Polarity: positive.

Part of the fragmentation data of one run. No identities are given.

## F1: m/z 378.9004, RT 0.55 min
195.122;100
195.136;38
204.958;15
208.882;24
208.898;15
220.932;14
236.882;13
240.905;14
241.906;14
241.918;14
244.992;14
249.851;18
251.043;16
251.055;17
255.117;15
255.920;14
256.981;17
262.927;18
265.929;19
274.913;16
276.936;25
278.958;21
280.133;17
281.128;23
282.867;24
296.937;14
297.034;16
310.914;28
310.942;16
320.963;15
329.102;14
337.978;16
340.922;17
343.224;14
346.214;19
355.963;17

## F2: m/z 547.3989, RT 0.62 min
195.138;5
202.946;5
220.925;4
226.949;30
238.119;5
256.969;4
258.968;4
278.896;6
286.918;7
288.925;8
298.334;4
305.138;100
306.141;25
306.852;4
318.877;5
323.125;4
323.150;31
330.890;5
331.918;8
332.917;5
340.937;6
344.884;4
344.933;4
345.955;4
346.168;4
358.012;8
381.813;7
384.935;5
401.205;5
408.013;4
412.841;4
412.865;4
426.789;5
482.829;5
485.861;7
485.883;5

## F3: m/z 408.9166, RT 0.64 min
195.122;100
196.131;17
197.187;15
204.936;14
204.949;24
204.961;22
216.848;17
216.968;18
218.875;15
219.059;16
219.871;14
220.940;25
221.886;14
226.951;25
227.949;15
255.890;15
265.188;20
272.945;54
275.883;18
281.007;16
284.871;18
286.135;16
299.875;16
302.982;15
312.001;15
312.942;15
315.934;15
339.150;17
342.932;18
344.277;20
344.877;15
360.317;27
360.322;39
360.861;15
378.885;15
407.311;15

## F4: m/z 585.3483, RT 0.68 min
205.067;100
205.082;25
206.070;18
218.877;23
222.876;45
227.052;23
247.063;23
288.105;32
288.764;15
303.035;15
317.964;15
326.966;19
337.112;18
343.121;24
346.804;15
365.107;54
366.170;15
371.228;18
371.238;22
385.867;16
398.205;16
401.070;18
402.961;19
402.994;24
403.015;30
403.065;17
403.107;27
404.115;23
404.951;23
407.115;18
435.958;15
473.880;17
501.934;24
506.005;15
506.894;16
514.994;21

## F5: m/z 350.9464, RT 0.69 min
204.107;7
205.068;100
207.113;11
208.139;8
215.008;7
216.967;10
218.866;7
219.076;8
219.113;8
223.099;7
223.176;7
232.887;7
235.868;7
236.878;10
238.083;7
246.083;7
246.175;7
249.063;7
256.868;7
258.864;13
261.103;7
265.138;7
286.256;8
303.031;10
304.997;7
305.016;33
305.093;9
305.904;8
308.133;11
309.015;11
309.135;8
323.025;11
333.148;11
334.147;14
348.131;8
349.157;20

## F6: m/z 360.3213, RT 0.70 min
195.127;20
196.136;16
197.069;19
197.080;16
198.115;26
199.077;17
201.106;19
205.069;100
205.088;30
211.094;17
212.120;16
213.078;18
216.882;18
217.065;21
218.167;22
226.966;17
233.101;32
236.871;19
239.133;37
255.071;17
256.971;18
266.953;19
285.071;17
290.212;18
298.173;16
299.024;19
316.209;18
328.263;19
329.249;17
330.233;19
331.210;20
340.168;29
340.758;18
341.154;18
342.198;18
345.124;18

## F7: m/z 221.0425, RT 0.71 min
195.082;34
201.080;16
202.058;14
202.084;15
202.097;100
202.114;27
202.139;22
202.794;10
202.877;10
203.080;78
203.108;16
203.119;19
203.139;20
204.066;40
204.080;16
206.119;16
208.833;9
218.746;12
219.118;22
219.145;26
219.179;41
221.039;38

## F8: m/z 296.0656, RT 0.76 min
199.996;10
208.095;15
209.007;17
209.203;9
210.004;13
217.070;11
218.115;10
219.111;13
219.140;15
224.148;10
228.948;12
231.220;11
233.095;19
234.059;13
234.125;10
234.143;9
234.160;10
235.100;11
236.164;17
236.992;100
238.098;17
238.129;13
240.079;10
245.155;10
250.139;13
250.169;18
277.217;20
278.122;19
278.174;9
278.221;24
281.161;10
294.165;17
294.177;17
294.211;13
294.223;14
296.066;23

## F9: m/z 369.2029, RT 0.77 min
197.081;34
203.056;21
205.071;100
210.121;31
211.133;21
216.950;28
216.990;19
220.101;48
223.053;24
223.106;29
226.980;20
230.036;19
235.068;30
241.992;21
251.167;24
252.189;20
257.136;19
263.006;22
276.173;22
277.218;30
279.078;21
282.274;20
290.222;21
306.005;20
307.236;19
320.228;19
333.207;31
335.161;19
350.195;26
351.214;20
352.098;21
367.122;27
367.193;22
367.220;37
367.272;20
369.198;94

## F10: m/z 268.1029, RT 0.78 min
203.082;12
203.139;12
203.176;15
205.159;19
207.067;23
208.119;17
209.095;17
209.109;61
209.126;29
212.051;14
215.161;11
220.086;10
220.154;12
221.082;12
222.190;10
223.166;24
224.095;20
224.121;14
225.101;35
225.120;12
226.129;11
232.114;12
232.128;13
239.043;20
248.163;10
248.204;12
249.169;14
250.087;26
250.100;25
250.177;30
251.104;11
252.161;24
257.055;12
266.130;100
266.156;11
266.176;13

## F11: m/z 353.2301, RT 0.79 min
205.070;11
205.082;11
208.883;7
214.955;5
219.181;5
220.075;5
222.856;5
223.119;5
224.108;5
225.079;5
227.130;5
227.178;5
230.104;8
230.115;6
233.152;15
241.069;5
249.948;5
251.140;6
252.189;5
263.170;4
268.123;5
278.238;5
292.132;5
292.195;4
294.245;6
295.222;6
334.198;4
334.219;9
335.231;8
335.264;9
337.259;16
351.168;5
351.209;35
351.226;16
351.257;9
353.230;100

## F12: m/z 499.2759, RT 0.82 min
197.151;2
201.069;2
202.095;2
205.065;3
277.202;2
279.228;2
283.175;3
314.686;2
318.907;2
334.968;2
343.272;2
358.930;3
371.154;3
384.956;2
397.192;2
409.312;2
440.927;2
441.293;2
466.285;2
468.806;2
476.784;2
478.229;2
481.299;6
483.215;2
497.265;74
497.326;3
497.367;3
499.279;100

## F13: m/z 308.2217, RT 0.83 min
197.037;4
201.873;4
202.073;4
204.921;3
205.068;9
205.158;3
209.165;3
213.212;4
219.138;4
221.103;4
223.074;4
232.854;3
245.169;4
245.186;3
246.107;4
248.117;6
248.170;4
259.207;4
261.935;4
262.217;4
264.235;4
274.188;4
278.148;4
287.107;4
288.181;4
290.134;4
290.203;13
290.218;8
291.199;3
292.226;30
292.268;4
293.218;17
293.901;4
294.145;3
306.206;4
308.223;100

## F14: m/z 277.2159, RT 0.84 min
195.082;42
196.114;7
199.114;11
200.146;9
201.047;30
203.002;10
205.063;11
207.120;11
207.131;8
207.143;10
207.153;11
209.158;20
209.170;9
210.010;8
219.056;37
219.085;12
220.054;8
221.017;10
221.116;13
223.074;100
223.174;10
224.076;9
231.080;8
233.059;16
233.135;8
235.166;11
241.188;7
243.197;15
243.202;21
251.069;19
259.202;7
261.219;7
267.038;7
275.139;7
275.201;9
277.215;52

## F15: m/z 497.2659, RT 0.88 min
205.067;4
219.127;3
229.133;4
240.142;4
246.105;5
259.154;4
264.247;3
283.166;5
283.179;9
284.175;4
288.921;4
297.158;4
306.249;3
313.273;51
313.311;3
314.277;12
315.228;5
317.211;6
319.228;5
326.268;3
327.269;4
331.925;3
393.234;9
394.240;3
409.790;4
459.305;3
480.320;3
487.834;3
494.362;5
495.190;12
495.246;12
495.275;12
495.306;4
495.380;4
497.269;100

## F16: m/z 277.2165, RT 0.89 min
195.127;4
195.142;11
198.126;4
201.045;52
202.999;14
204.205;4
205.163;16
207.127;9
207.151;5
208.999;5
209.154;12
209.164;8
210.050;4
215.045;9
218.020;5
219.061;6
221.159;5
223.171;14
231.152;5
231.225;13
234.092;8
237.174;11
237.190;10
240.209;6
243.213;10
244.118;6
244.214;4
245.057;5
249.225;5
252.075;4
259.205;7
260.233;5
261.224;11
269.169;6
275.191;12
277.215;100

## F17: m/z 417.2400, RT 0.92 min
207.052;37
207.098;37
213.120;40
238.161;42
240.147;49
242.156;41
258.146;37
259.264;40
263.235;100
276.128;38
277.217;61
278.728;38
280.143;38
282.912;40
313.943;61
317.926;44
327.695;38
339.189;99
359.240;41
361.254;43
363.279;68
369.393;38
383.258;54
383.282;38
384.272;46
385.262;37
390.269;41
397.280;40
398.281;41
398.313;54
398.360;93
399.355;42
415.224;72
415.263;88
415.287;64
415.352;47

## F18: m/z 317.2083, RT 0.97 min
197.084;17
198.946;21
203.141;22
207.191;17
209.185;21
212.105;17
217.954;19
219.177;18
220.209;22
220.907;22
226.095;19
234.235;21
235.967;17
238.901;23
238.949;17
245.224;25
246.124;19
246.944;17
252.240;20
253.155;18
253.292;19
255.071;21
262.232;18
263.248;57
265.263;17
270.341;19
271.192;17
280.241;26
281.251;19
283.219;19
298.273;19
299.168;17
299.263;19
302.058;19
315.194;21
317.208;100

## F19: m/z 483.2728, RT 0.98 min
199.127;3
224.056;3
234.125;4
236.141;3
283.174;36
284.181;6
285.184;7
310.303;5
347.711;3
357.163;3
383.156;3
390.799;3
391.291;5
395.376;3
396.762;3
399.168;3
409.315;5
412.197;3
424.212;3
425.378;5
435.297;3
446.331;4
465.311;6
466.227;3
468.464;4
480.354;4
480.401;4
481.238;4
481.284;98
481.374;6
483.270;100

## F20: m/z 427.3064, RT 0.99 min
196.129;16
199.116;15
206.110;13
213.128;18
215.147;11
222.134;12
225.132;20
226.954;18
239.142;31
245.151;12
249.122;11
249.127;15
249.131;11
249.221;11
264.154;14
265.160;24
277.225;11
281.156;19
283.171;23
285.189;12
288.922;32
301.177;30
303.208;14
328.323;15
384.314;16
389.274;15
391.297;19
407.293;100
408.278;22
408.306;47
409.307;80
410.314;27
411.316;11
425.265;20
425.300;75
425.315;55

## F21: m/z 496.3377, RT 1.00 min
226.952;4
227.054;1
236.153;1
237.079;2
258.107;2
282.965;1
283.174;4
284.904;1
313.267;2
317.211;1
322.894;1
331.933;1
358.910;1
359.030;1
378.767;1
394.772;1
425.813;1
435.308;1
455.282;1
478.331;5
478.360;1
479.349;1
480.341;1
493.268;1
494.349;1
494.465;1
496.340;100

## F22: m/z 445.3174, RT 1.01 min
203.108;3
207.101;6
221.121;3
221.132;2
249.221;6
250.221;2
283.169;5
407.294;6
409.303;8
409.354;2
410.315;3
425.303;20
425.354;2
426.311;6
427.317;9
428.321;4
443.298;100
443.341;8
443.374;3
445.312;7

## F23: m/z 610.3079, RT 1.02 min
197.135;10
198.121;11
221.140;6
226.949;7
226.961;11
244.945;6
253.195;13
271.201;7
272.108;11
294.922;8
336.934;13
337.273;5
339.284;6
354.341;6
375.300;7
377.319;100
378.319;21
395.333;61
395.397;6
396.334;9
411.323;9
461.209;10
469.328;7
483.230;6
483.255;16
484.244;11
485.250;5
542.320;73
543.324;23
543.876;7
544.338;16
548.385;7
564.211;6
608.368;6
608.392;10
610.299;19

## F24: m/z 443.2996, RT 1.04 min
197.093;3
203.115;4
207.119;4
213.137;3
215.185;3
221.114;3
227.136;4
249.222;10
255.174;4
283.171;8
285.187;3
303.194;5
304.973;3
355.223;3
377.211;5
377.269;39
377.300;4
393.302;3
396.280;4
397.312;7
407.295;12
408.301;4
409.297;5
409.309;5
425.265;3
425.302;39
425.337;5
426.312;11
427.281;3
427.302;3
427.322;8
427.353;4
441.277;3
441.304;12
441.341;4
443.298;100

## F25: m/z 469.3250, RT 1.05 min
195.986;1
239.154;2
272.942;2
283.154;2
283.173;8
294.918;2
379.804;2
413.315;2
422.285;1
439.291;3
449.309;6
450.297;3
451.322;5
452.316;3
453.306;2
466.300;1
467.314;71
467.415;2
467.804;2
469.329;100

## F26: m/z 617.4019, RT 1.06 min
205.069;27
213.190;4
220.932;4
223.080;6
241.980;4
242.927;8
280.915;3
294.081;4
294.091;4
302.249;6
317.200;4
322.270;4
325.206;4
348.908;4
360.169;4
379.227;5
379.339;5
380.328;7
397.332;5
411.325;5
446.823;5
467.317;4
467.885;4
481.278;6
483.240;4
502.554;4
520.271;3
559.195;4
559.348;4
569.141;4
569.286;6
599.383;3
614.438;3
615.391;14
615.496;5
617.403;100

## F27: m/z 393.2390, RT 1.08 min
195.123;55
197.142;5
209.131;11
211.146;11
219.111;7
223.149;8
233.130;10
235.148;8
245.226;5
249.164;18
250.170;9
251.146;5
251.181;14
253.160;5
277.217;6
287.166;5
290.212;13
301.743;11
304.216;6
305.229;8
309.171;7
335.882;5
337.784;5
343.267;6
344.901;5
348.327;6
373.285;6
374.339;6
375.308;100
375.338;5
375.367;9
376.309;41
377.266;7
377.321;13
391.284;16
391.297;15

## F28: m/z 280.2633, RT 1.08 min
195.170;10
197.009;12
201.046;71
201.160;10
202.054;28
203.001;10
203.071;11
205.017;9
209.168;12
211.203;11
214.002;10
218.090;12
219.053;100
219.079;7
219.100;11
219.208;12
220.889;9
221.025;10
221.232;12
221.930;13
222.103;7
223.094;7
223.166;24
225.109;7
233.193;8
236.061;9
239.048;10
241.095;8
244.223;10
245.228;22
263.242;34
264.237;12
264.979;9
266.981;10

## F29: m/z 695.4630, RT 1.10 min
201.087;6
220.930;6
226.951;26
231.166;6
242.922;9
250.175;11
254.077;6
261.222;12
261.237;6
268.116;5
288.920;7
290.209;6
354.274;5
404.849;7
435.327;8
443.285;7
447.907;4
453.320;6
453.333;7
465.292;5
467.295;5
467.328;7
468.388;4
492.889;5
523.457;6
524.448;6
541.454;14
559.482;4
597.487;71
598.488;38
599.472;6
599.481;10
599.487;8
602.477;6
693.448;5
695.468;100

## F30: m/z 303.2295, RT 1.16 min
199.172;31
203.010;32
207.114;25
216.076;19
218.871;20
221.134;28
222.968;20
224.030;9
225.883;23
226.125;26
233.083;23
242.144;24
245.069;19
246.122;23
256.148;31
258.109;23
267.151;27
271.134;27
277.197;19
277.256;18
284.297;27
298.281;11
301.066;23
303.228;100

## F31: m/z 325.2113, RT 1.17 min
195.136;1
199.151;1
205.074;1
213.163;1
215.148;1
216.152;1
230.868;1
234.195;1
253.170;1
256.260;1
268.256;1
276.983;1
277.256;1
278.869;1
279.096;1
282.894;1
286.935;1
295.154;1
305.133;1
305.227;1
305.248;1
306.145;1
306.244;1
306.257;1
307.757;1
310.303;2
323.226;2
323.258;13
323.285;1
323.300;2
323.331;1
325.213;100

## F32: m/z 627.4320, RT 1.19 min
325.212;100
325.251;7
325.259;6
325.281;3
326.215;22
345.240;4
627.434;77

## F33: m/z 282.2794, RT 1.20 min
197.046;33
197.188;37
201.061;80
201.093;30
202.128;49
203.969;33
205.028;39
205.077;33
205.217;24
206.018;36
215.930;39
219.072;34
219.217;53
221.248;43
223.044;41
223.946;36
228.954;39
238.208;20
248.081;23
248.240;34
250.176;71
250.190;30
250.209;27
251.184;41
252.123;40
253.250;30
255.061;46
259.227;56
263.235;26
263.980;34
265.156;36
268.878;20
280.091;70
280.102;100
280.131;23

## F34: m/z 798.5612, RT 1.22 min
325.211;2
780.555;100
780.655;3
780.679;2
781.559;51
781.655;2
782.563;12
783.566;3
796.534;2
798.566;64

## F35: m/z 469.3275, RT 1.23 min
196.080;2
203.006;2
219.109;2
267.171;2
269.189;2
283.180;12
294.917;4
295.772;2
304.946;2
309.276;2
321.238;3
325.216;5
334.937;2
335.214;2
340.202;2
366.199;2
367.258;2
368.802;2
390.781;2
393.316;2
393.330;2
409.293;2
412.322;2
448.295;4
449.279;4
451.325;5
452.363;2
453.337;8
453.905;2
454.330;2
467.133;3
467.138;6
467.145;4
467.313;29
467.403;2
469.331;100

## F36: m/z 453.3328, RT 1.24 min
210.187;2
239.147;11
239.164;5
325.201;2
325.217;5
334.156;3
387.179;2
451.318;100
451.358;7
451.391;3
451.422;3
453.331;15

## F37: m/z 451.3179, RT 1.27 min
198.016;1
225.136;1
239.150;8
239.175;1
240.151;1
262.994;1
268.953;1
283.175;1
301.215;1
314.901;1
324.136;1
330.183;1
338.857;1
373.297;1
386.194;1
391.247;1
391.289;1
392.820;1
395.230;1
399.912;1
435.320;1
437.276;1
449.280;12
449.324;3
449.798;1
451.318;100

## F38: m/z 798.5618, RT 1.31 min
301.208;3
301.219;2
520.339;3
780.556;49
781.556;24
781.609;4
782.550;5
782.581;5
783.564;3
796.550;100
796.610;8
796.663;3
796.685;2
798.564;52

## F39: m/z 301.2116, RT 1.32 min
201.004;10
201.030;6
203.076;9
210.829;7
211.034;12
213.882;12
218.986;7
223.151;10
227.111;10
235.922;9
239.143;11
239.169;13
241.107;11
245.117;9
245.906;10
249.140;11
259.799;5
260.923;10
263.255;9
266.928;9
268.050;11
268.218;13
278.999;7
283.172;9
283.263;9
283.972;6
284.178;13
284.295;83
285.061;5
285.108;6
289.313;5
299.144;13
299.191;9
301.209;100

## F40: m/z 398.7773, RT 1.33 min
194.931;11
205.162;11
221.921;13
245.076;10
245.226;34
250.219;11
258.112;23
259.203;20
262.921;14
263.233;34
265.164;17
274.198;11
274.217;23
275.204;22
277.219;100
278.219;32
283.250;14
309.149;12
327.232;14
328.230;42
329.231;13
329.786;20
331.214;16
331.238;11
336.161;20
339.230;16
351.255;23
352.302;11
355.196;16
358.234;11
362.305;18
380.321;14
381.311;15
381.317;23
381.322;13
396.335;11
